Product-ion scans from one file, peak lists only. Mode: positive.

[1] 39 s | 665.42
(648.327 68) (647.270 99) (646.280 100) (621.540 31)
(552.380 34) (542.178 46) (519.093 49) (518.446 32)
(503.225 37) (333.216 48)

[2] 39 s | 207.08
(191.154 13) (190.083 69) (187.929 9) (180.215 100)
(178.083 9) (163.135 9) (147.106 6) (123.006 77)

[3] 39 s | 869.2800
(851.420 70) (850.374 100) (849.463 27) (824.424 30)
(809.237 27) (808.198 51) (754.532 20) (706.330 28)
(705.535 18) (688.310 23)

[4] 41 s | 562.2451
(545.327 25) (544.214 80) (543.276 100) (517.371 26)
(446.144 17) (433.271 25) (415.116 25) (399.391 15)
(390.146 18) (230.152 30)

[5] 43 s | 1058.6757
(1040.696 30) (986.689 17) (945.578 45) (815.508 16)
(814.525 100) (742.590 20) (707.498 85) (594.462 21)
(463.311 35) (391.375 13)

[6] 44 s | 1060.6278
(1042.615 26) (1041.625 49) (947.605 26) (946.649 48)
(816.482 57) (815.542 100) (814.593 37) (708.493 92)
(707.426 45) (464.367 24)

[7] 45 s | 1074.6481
(1058.668 25) (1057.693 44) (1047.693 23) (962.696 43)
(832.523 57) (831.529 100) (830.721 54) (725.437 27)
(724.508 67) (723.448 24)

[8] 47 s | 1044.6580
(1026.691 26) (972.725 23) (931.609 43) (801.533 39)
(800.535 100) (728.575 26) (708.532 28) (707.506 85)
(594.419 26) (463.373 45)

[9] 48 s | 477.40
(460.147 38) (459.216 94) (458.213 43) (431.180 19)
(417.000 17) (410.060 16) (408.982 17) (387.170 28)
(365.148 100) (314.127 19)

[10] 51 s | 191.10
(175.156 19) (174.189 81) (173.188 100) (172.188 16)
(150.117 12) (143.984 4) (128.158 5) (123.020 17)
(91.047 4)

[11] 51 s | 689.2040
(671.244 28) (630.259 17) (629.227 71) (569.204 12)
(528.263 17) (527.273 100) (510.377 16) (509.265 95)
(365.189 31) (347.227 35)

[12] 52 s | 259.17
(242.124 12) (241.117 59) (240.120 100) (214.255 12)
(213.125 24) (199.110 21) (191.071 25) (171.101 34)
(141.080 71) (140.082 76)

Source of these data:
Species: Bacillus
Acquired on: LTQ FT
Study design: Bacterial colonies of many Bacillus and Pseudomonas strains were analysed by nanoDESI MS/MS to build a molecular network of their metabolites. The design compares strains across two genera without treatments.
Method: nanoDESI LTQ FT
Material: bacterial colony
Data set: MS/MS networking guided analysis of molecule and gene cluster families - Figure 1
MassIVE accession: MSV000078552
